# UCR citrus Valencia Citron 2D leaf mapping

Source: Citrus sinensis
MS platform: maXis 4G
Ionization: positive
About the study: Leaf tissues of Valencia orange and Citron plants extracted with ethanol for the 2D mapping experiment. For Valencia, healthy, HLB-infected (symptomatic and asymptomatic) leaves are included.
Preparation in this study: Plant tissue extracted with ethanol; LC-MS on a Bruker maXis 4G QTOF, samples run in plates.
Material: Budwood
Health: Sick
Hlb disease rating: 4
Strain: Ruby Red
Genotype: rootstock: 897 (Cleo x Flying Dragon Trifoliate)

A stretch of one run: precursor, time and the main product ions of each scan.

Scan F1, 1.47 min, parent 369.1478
215.0905 / 999
129.0543 / 271
216.0963 / 248
367.1341 / 212
347.0263 / 192
162.0167 / 138
177.0550 / 127
221.0739 / 121
117.0730 / 116
163.0214 / 96
283.0923 / 96
134.1062 / 93
334.0658 / 90
133.0702 / 85
147.0465 / 85
147.0681 / 79
183.0473 / 76
156.0435 / 73
155.0603 / 68
308.1463 / 68
100.1374 / 65
145.0232 / 65

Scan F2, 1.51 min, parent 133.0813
133.0811 / 999
112.0748 / 367
117.0300 / 177
89.0396 / 155
107.0472 / 108
115.0868 / 106
117.0676 / 103
77.0354 / 98
106.9548 / 91
121.0798 / 91
103.0786 / 89
91.0523 / 86
90.8757 / 79
89.1056 / 69
119.0489 / 69
126.0723 / 62
98.0586 / 44
104.0529 / 37
123.0418 / 27

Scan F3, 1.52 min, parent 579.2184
265.1544 / 999
177.0547 / 564
266.1570 / 119
145.0273 / 72
178.0597 / 56
248.1267 / 34
146.0314 / 23

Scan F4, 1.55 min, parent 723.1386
409.0765 / 999
177.0538 / 990
233.0241 / 625
337.0618 / 187
234.0379 / 178
339.0726 / 165
410.0717 / 165
524.1273 / 156
197.0789 / 152
422.9944 / 152
201.0298 / 135
563.1678 / 135
225.0372 / 130
149.0572 / 126
203.0000 / 122
381.1153 / 122
506.0301 / 113
117.0359 / 109
189.0191 / 109
344.8867 / 109
411.1157 / 109
512.0403 / 109

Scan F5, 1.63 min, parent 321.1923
177.0545 / 999
321.1942 / 997
145.0277 / 207
248.1236 / 137
128.1207 / 115
304.1649 / 49
178.0618 / 46
274.3367 / 42
163.0441 / 27
145.0015 / 26
145.1312 / 25
300.0834 / 25
296.9700 / 24
144.0731 / 23
185.0580 / 22
147.0421 / 21
181.0603 / 21
247.1516 / 21
178.0173 / 20

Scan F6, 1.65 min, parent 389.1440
177.0540 / 999
227.0911 / 225
145.0276 / 179
178.0559 / 104
181.0495 / 65
155.0693 / 44
149.0596 / 38
146.0309 / 26
209.0838 / 21

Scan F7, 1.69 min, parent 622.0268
622.0308 / 999
540.0117 / 122
177.0553 / 50
331.9652 / 49
332.9476 / 48
207.0718 / 42
477.9804 / 42
325.1084 / 41
229.9240 / 40
271.0939 / 38
289.1177 / 38
261.0785 / 36
415.9752 / 34
292.9424 / 33
337.1079 / 33
268.9868 / 32
435.9260 / 32
477.0804 / 31
137.0587 / 30
290.9159 / 30
323.0868 / 30
563.9337 / 30

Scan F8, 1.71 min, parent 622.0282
622.0280 / 999
619.1617 / 181
539.9998 / 69
245.9020 / 55
290.9137 / 55
393.9704 / 47
477.9865 / 46
246.9128 / 44
287.9495 / 44
177.0573 / 43
620.1606 / 42
231.0663 / 37
554.0811 / 37
558.0090 / 37
233.0822 / 35
620.2238 / 35
591.0803 / 34
289.0538 / 32
476.0029 / 32
541.0060 / 32
224.9797 / 31
349.9683 / 31

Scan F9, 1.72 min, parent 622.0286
622.0291 / 999
619.1638 / 945
620.1667 / 307
331.0985 / 136
558.0109 / 52
223.9377 / 49
476.0001 / 45
267.9415 / 42
415.9631 / 42
287.9533 / 40
539.9788 / 38
393.9741 / 38
619.0305 / 36
289.9411 / 33
332.9352 / 33
246.9251 / 31
292.9188 / 31
455.9882 / 30
331.9689 / 29
338.0344 / 29
413.9827 / 29
429.0399 / 29

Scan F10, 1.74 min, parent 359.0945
336.0833 / 999
153.0200 / 614
85.0295 / 470
318.0697 / 360
327.0682 / 279
129.0609 / 275
163.0777 / 254
271.0623 / 207
327.0113 / 199
357.1285 / 195
201.0388 / 182
243.0711 / 182
345.0243 / 161
287.0128 / 157
189.0114 / 140
221.8697 / 127
225.0067 / 127
345.0807 / 127
206.9798 / 123
180.0231 / 119
142.9988 / 114
339.1271 / 114

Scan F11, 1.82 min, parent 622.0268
622.0287 / 999
619.1628 / 411
540.0039 / 96
558.0205 / 87
620.1703 / 71
481.1164 / 49
177.0455 / 45
184.9675 / 45
595.1554 / 45
287.9562 / 41
225.9328 / 38
475.9883 / 38
182.9736 / 36
227.9221 / 35
618.1620 / 34
311.0495 / 33
493.1220 / 33
339.1275 / 32
559.1475 / 32
611.2956 / 32
391.9782 / 31
486.8177 / 31

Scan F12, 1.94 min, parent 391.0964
391.0996 / 999
145.0461 / 199
273.0766 / 179
345.0410 / 170
81.0365 / 165
332.0503 / 165
245.0289 / 160
359.0970 / 160
375.7336 / 155
91.0541 / 145
124.0798 / 145
208.0686 / 145
259.0577 / 145
189.0092 / 141
347.1281 / 141
185.0119 / 136
219.0971 / 136
250.9879 / 136
278.1331 / 136
239.0244 / 131
285.0117 / 131
327.0649 / 131

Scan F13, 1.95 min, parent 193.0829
193.0842 / 999
136.0466 / 80
170.0435 / 74
87.0820 / 69
167.9794 / 69
140.8468 / 66
150.9715 / 63
119.0887 / 61
164.0859 / 58
171.0226 / 58
132.0683 / 55
163.9320 / 55
152.0653 / 52
105.0695 / 50
161.0594 / 44

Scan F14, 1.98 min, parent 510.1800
209.0793 / 999
205.0857 / 411
177.0561 / 239
337.1146 / 239
371.1615 / 235
387.0558 / 200
181.0838 / 187
206.0790 / 183
220.0990 / 166
221.0777 / 166
175.0768 / 159
152.0739 / 149
488.0317 / 135
161.0590 / 128
163.0813 / 128
167.0724 / 128
235.0958 / 128
210.0813 / 124
490.3222 / 121
508.1805 / 121
327.0409 / 118
372.1653 / 118

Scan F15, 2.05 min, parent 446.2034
249.1133 / 999
267.1267 / 524
231.1019 / 328
207.1049 / 270
163.0784 / 193
147.0427 / 177
195.0953 / 177
299.0551 / 177
189.0539 / 154
202.8936 / 147
446.2099 / 147
148.0499 / 143
365.0864 / 139
353.0657 / 135
355.0451 / 131
413.0930 / 131
152.0760 / 120
249.0739 / 116
119.0872 / 112
147.0581 / 112
408.0053 / 112
109.0309 / 108

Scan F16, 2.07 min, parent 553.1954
177.0542 / 999
373.1297 / 411
526.9949 / 148
535.1776 / 148
145.0280 / 142
178.0573 / 138
355.1227 / 103
163.0395 / 101
179.0716 / 93
209.0819 / 91
325.1042 / 79
149.0586 / 73
375.1432 / 56
147.0415 / 46
146.0341 / 45
150.0615 / 44
175.0409 / 43
337.1047 / 42
135.0414 / 41
115.9602 / 41
428.1033 / 41
207.0680 / 40

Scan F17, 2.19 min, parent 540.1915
209.0812 / 999
149.0621 / 174
210.0842 / 117
177.0548 / 95
219.0991 / 93
153.0178 / 79
507.5031 / 79
121.0638 / 77
181.0827 / 77
290.0821 / 73
289.0696 / 66
251.0985 / 57
243.0621 / 52
509.9978 / 50
137.0603 / 42
163.0760 / 42
223.0321 / 42
207.0677 / 41
215.0695 / 39
93.0367 / 37
498.5041 / 34
209.0184 / 31

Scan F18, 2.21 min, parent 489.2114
489.2155 / 999
443.2110 / 736
91.0549 / 478
471.2014 / 431
127.0401 / 372
249.0564 / 351
425.1995 / 333
105.0191 / 284
265.1203 / 209
95.0502 / 194
453.1936 / 181
173.1006 / 165
339.1100 / 165
145.0362 / 163
265.1604 / 160
199.1148 / 155
321.0947 / 152
207.0640 / 147
486.1401 / 145
444.1863 / 134
487.2177 / 129
189.0435 / 126

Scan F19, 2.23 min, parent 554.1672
209.0811 / 999
511.1381 / 280
177.0569 / 246
207.0688 / 216
223.0599 / 161
181.0490 / 124
163.0392 / 118
153.0533 / 108
195.0593 / 101
552.2178 / 101
231.0531 / 100
551.2292 / 100
203.0692 / 93
359.0978 / 90
153.0897 / 83
128.0476 / 78
121.0638 / 76
178.0603 / 76
393.1080 / 75
182.0844 / 73
161.0970 / 71
149.0571 / 70

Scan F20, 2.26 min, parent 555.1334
555.1323 / 999
177.0540 / 438
209.0801 / 399
193.0857 / 220
191.0757 / 197
511.1469 / 169
178.0577 / 167
162.0599 / 148
341.0908 / 121
210.0858 / 107
220.0072 / 107
145.0310 / 100
229.0484 / 100
160.9318 / 95
193.0545 / 93
223.0560 / 90
211.0555 / 88
285.1152 / 88
137.0597 / 86
161.0591 / 86
175.0778 / 83
486.1137 / 83

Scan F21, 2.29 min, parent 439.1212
439.1226 / 999
353.0815 / 472
151.0391 / 164
354.0833 / 73
335.0734 / 45
437.1450 / 23
254.1230 / 23
127.0331 / 22
336.0796 / 21
257.0324 / 18
135.1194 / 18
152.0493 / 18
225.0566 / 17
436.1210 / 17
436.2853 / 17
402.0192 / 16
225.1339 / 14
275.0650 / 14
299.0950 / 14
345.0077 / 14
173.1530 / 13
255.0195 / 13

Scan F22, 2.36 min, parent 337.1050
337.1070 / 999
327.0692 / 82
302.8598 / 78
246.0360 / 66
318.0820 / 66
105.0410 / 57
153.0308 / 53
237.0343 / 53
87.0430 / 50
137.0790 / 50
252.9981 / 50
312.9372 / 50
128.9861 / 46
273.0773 / 46
311.1356 / 46
335.0948 / 46
145.0271 / 44
154.9865 / 44
281.1196 / 44
202.9980 / 43
327.7687 / 43
335.2983 / 43

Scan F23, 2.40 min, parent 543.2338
543.2375 / 999
177.0536 / 487
137.0592 / 237
507.5012 / 209
207.0626 / 199
518.9886 / 158
145.9892 / 123
209.0790 / 123
541.2289 / 117
203.1105 / 114
184.0749 / 107
258.9664 / 107
259.1025 / 107
508.9996 / 104
206.7885 / 101
341.9636 / 101
145.0320 / 98
498.4808 / 98
322.8943 / 95
386.4740 / 95
395.4763 / 95
536.7910 / 95

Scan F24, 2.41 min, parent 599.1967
563.1826 / 999
273.0758 / 862
461.1406 / 732
564.1749 / 532
207.0683 / 520
288.0589 / 503
599.1935 / 416
479.1409 / 337
287.0540 / 310
545.1660 / 289
353.0980 / 255
581.1894 / 255
177.0528 / 243
107.0502 / 236
509.1406 / 236
419.1129 / 229
277.0765 / 221
329.1027 / 217
219.0301 / 212
431.1342 / 212
527.1540 / 207
407.1076 / 185

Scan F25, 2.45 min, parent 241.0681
241.0697 / 999
229.0380 / 636
181.0480 / 369
227.0220 / 155
220.0354 / 137
159.0643 / 92
186.0320 / 88
197.0147 / 61
195.0393 / 60
209.0111 / 56
207.0416 / 55
127.0397 / 52
220.2023 / 49
231.0308 / 42
220.7462 / 41
83.0107 / 40
153.0525 / 40
181.0204 / 37
98.9789 / 31
140.9886 / 31
215.0222 / 31
230.0382 / 31

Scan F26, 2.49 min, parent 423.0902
423.0932 / 999
85.0264 / 212
260.1256 / 167
379.1015 / 137
188.0722 / 134
401.1246 / 134
173.0151 / 131
203.0191 / 122
181.0940 / 113
299.0570 / 110
176.0324 / 104
380.1037 / 101
410.0988 / 98
182.9992 / 95
286.1307 / 95
335.2847 / 95
128.1470 / 89
215.0191 / 86
284.9648 / 86
195.0594 / 83
232.0633 / 83
285.9544 / 81

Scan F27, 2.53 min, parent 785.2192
317.0672 / 999
623.1515 / 290
318.0705 / 281
127.0395 / 122
624.1746 / 109
289.0904 / 105
207.0644 / 79
319.0784 / 70
85.0270 / 49
177.0539 / 48
145.0483 / 39
353.1072 / 38
302.0440 / 38
307.0990 / 38
95.0838 / 37
103.0391 / 35
137.0671 / 34
164.0680 / 34
625.2894 / 34
785.2078 / 32
267.0167 / 31
543.1612 / 31

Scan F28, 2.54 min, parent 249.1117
249.1089 / 999
128.0636 / 163
173.0618 / 148
170.0772 / 136
136.1155 / 130
181.1090 / 114
81.0725 / 102
159.0761 / 99
185.0625 / 99
188.0812 / 99
200.0825 / 89
144.0459 / 83
122.0967 / 80
152.0515 / 74
171.0724 / 74
161.0930 / 71
93.0707 / 62
120.0811 / 62
142.0789 / 62
232.1080 / 62
199.0707 / 59
204.0399 / 59

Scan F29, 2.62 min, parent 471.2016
471.1967 / 999
161.0608 / 234
426.1885 / 219
177.0548 / 208
145.0645 / 201
149.0587 / 183
162.0689 / 165
425.2017 / 165
172.0859 / 151
207.1379 / 144
427.2106 / 144
229.0933 / 137
379.1390 / 137
180.0967 / 133
109.0642 / 126
333.1493 / 122
393.1688 / 119
435.1996 / 119
147.0811 / 115
225.1022 / 115
245.0028 / 115
159.0764 / 108

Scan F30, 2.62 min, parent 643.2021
355.1162 / 999
177.0551 / 624
201.0562 / 553
127.0398 / 350
356.1176 / 254
337.1063 / 219
517.1704 / 199
305.0944 / 189
175.0399 / 158
145.0284 / 145
339.1100 / 137
325.1056 / 132
499.1526 / 117
179.0647 / 104
265.0893 / 102
151.0388 / 99
481.1639 / 92
161.0556 / 88
138.0619 / 86
146.0364 / 85
201.0116 / 85
641.2159 / 85
